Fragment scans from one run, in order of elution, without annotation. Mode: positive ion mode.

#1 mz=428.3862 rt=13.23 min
89.018 77
117.962 97
199.003 72
213.866 85
220.143 137
223.094 93
243.076 87
251.077 93
255.055 74
266.151 70
273.192 87
274.171 135
277.135 105
295.825 112
301.072 89
315.192 108
317.310 91
325.183 64
325.241 83
327.154 72
327.219 101
336.321 87
337.251 75
339.176 89
339.203 135
371.153 87
383.400 72
385.189 77
410.367 105
413.353 97
426.152 68
426.290 122
426.359 122
426.394 95
426.410 83
428.387 999

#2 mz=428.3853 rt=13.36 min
104.006 31
156.950 25
158.964 30
185.138 31
189.004 25
190.139 22
201.030 31
204.063 34
215.062 27
224.787 35
226.954 33
227.108 33
231.095 23
233.075 27
242.153 25
247.000 41
252.917 23
255.091 25
266.924 25
289.809 23
315.161 22
342.275 33
352.201 30
367.834 44
371.166 26
372.407 28
373.190 26
373.909 31
381.123 22
385.158 30
388.058 31
408.209 39
413.358 32
426.186 25
426.366 23
428.387 999

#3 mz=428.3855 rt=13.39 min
127.076 59
147.116 52
158.963 81
159.117 68
161.023 60
177.065 64
185.005 68
193.996 61
218.187 73
221.112 56
233.005 57
244.215 68
259.186 92
259.933 61
277.106 73
281.121 85
286.220 57
293.209 100
299.124 69
317.119 67
327.219 61
336.219 48
345.183 72
346.155 71
351.132 59
356.186 47
360.151 69
361.359 52
371.166 57
412.356 96
413.390 63
426.321 92
428.387 999

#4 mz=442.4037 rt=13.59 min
133.982 92
151.009 66
168.040 83
173.018 130
175.129 92
176.070 79
180.219 107
191.150 68
199.068 83
203.104 120
209.111 73
240.117 103
247.826 68
273.107 86
274.920 124
286.133 92
304.890 81
307.011 90
311.148 77
327.227 51
328.242 128
352.676 145
354.672 86
355.151 96
357.192 92
359.167 68
373.164 105
373.225 86
373.302 101
422.305 77
431.393 150
440.378 88
440.499 73
442.403 999

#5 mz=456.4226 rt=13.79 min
57.911 75
109.072 64
126.102 57
175.038 54
184.887 59
184.977 57
189.117 59
191.032 75
204.084 102
207.119 64
229.967 75
233.140 87
235.154 62
256.058 78
259.121 80
274.799 75
287.164 46
317.192 55
319.266 65
321.244 62
326.226 52
327.237 102
335.118 64
341.241 59
344.218 61
369.225 112
387.258 58
408.444 44
410.322 58
418.232 71
440.392 77
451.132 112
454.389 52
456.419 999

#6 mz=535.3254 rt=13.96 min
95.100 58
140.013 58
140.859 75
170.057 85
177.014 45
185.096 66
208.220 75
215.003 81
232.140 70
281.110 63
307.219 72
316.209 85
354.986 66
357.135 70
364.798 52
389.324 69
453.779 72
489.311 61
489.800 87
510.231 46
532.396 54
532.429 66
532.477 51
532.588 46
533.222 72
533.330 115
533.377 78
533.492 112
535.327 999

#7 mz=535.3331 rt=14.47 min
126.033 83
135.122 78
170.057 65
184.054 117
184.899 54
197.117 63
208.889 70
214.168 71
239.073 73
261.075 76
271.169 91
283.007 52
283.107 89
283.968 60
295.187 86
303.226 57
319.805 97
323.198 73
330.139 60
341.195 84
355.272 92
363.809 91
384.068 89
424.798 76
464.255 63
478.187 57
503.307 112
511.160 60
532.399 109
532.476 86
533.202 89
533.234 57
533.392 91
533.478 71
533.511 68
535.334 999

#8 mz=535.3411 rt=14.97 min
104.012 121
147.018 137
158.969 219
175.033 97
198.994 92
201.066 161
233.077 115
234.084 105
243.086 111
256.220 109
258.084 102
265.151 103
273.193 97
294.908 121
312.009 88
315.198 119
329.213 135
336.809 97
338.007 88
347.016 100
351.190 113
353.059 123
354.996 90
398.314 94
399.850 137
400.172 113
403.212 94
407.129 96
413.103 96
419.178 96
477.243 100
487.402 105
489.337 103
532.398 90
533.345 109
535.345 999

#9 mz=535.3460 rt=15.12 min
95.053 96
97.038 106
125.029 92
127.066 94
158.971 84
163.006 89
170.063 82
177.075 104
178.903 87
181.119 76
227.004 113
244.928 76
246.006 101
265.133 86
269.060 81
284.818 101
301.216 91
302.222 98
305.330 84
312.168 108
317.144 76
333.009 81
333.176 76
361.174 77
361.805 92
365.194 76
369.816 76
399.311 99
409.190 94
433.313 79
494.031 84
531.415 99
531.474 92
533.378 138
533.504 82
535.347 999

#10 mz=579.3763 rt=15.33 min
104.029 84
141.997 94
148.915 84
184.901 80
204.161 96
236.938 82
243.073 92
243.129 63
264.908 77
273.193 71
279.009 82
295.687 82
300.846 80
325.225 78
327.245 152
327.300 112
343.234 68
344.081 65
346.982 91
373.261 77
375.243 63
389.120 68
427.159 133
440.971 89
443.219 89
445.109 99
453.235 91
507.395 92
508.282 73
525.350 75
532.294 73
568.984 65
576.453 73
577.460 61
577.556 94
579.378 999

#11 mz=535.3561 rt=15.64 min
158.975 158
162.061 111
163.011 146
184.082 153
184.989 118
190.039 106
190.069 90
199.066 104
208.147 101
218.098 125
242.918 160
242.939 99
253.933 85
255.071 97
280.891 115
291.993 101
301.233 111
315.205 94
317.018 90
334.227 113
351.239 92
357.018 101
366.181 101
371.234 120
375.074 101
393.110 120
399.314 141
401.182 115
405.243 104
425.182 130
473.816 90
491.361 101
494.366 104
532.492 87
533.357 313
535.356 999

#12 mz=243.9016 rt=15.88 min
58.066 184
87.903 122
87.977 73
100.118 212
116.984 94
133.982 86
134.095 83
139.998 126
142.169 999
143.174 270
143.975 109
159.111 139
161.105 98
162.111 86
184.114 86
184.209 49
186.234 331
186.992 130
187.123 130
187.231 103
192.887 103
202.171 128
202.881 126
210.906 90
212.894 83
233.921 86
242.301 415

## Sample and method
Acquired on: maXis
Method: organic extract, maXis
Run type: blank
Study: Human dataset
Tags: Human, Gastrointestinal tract
MassIVE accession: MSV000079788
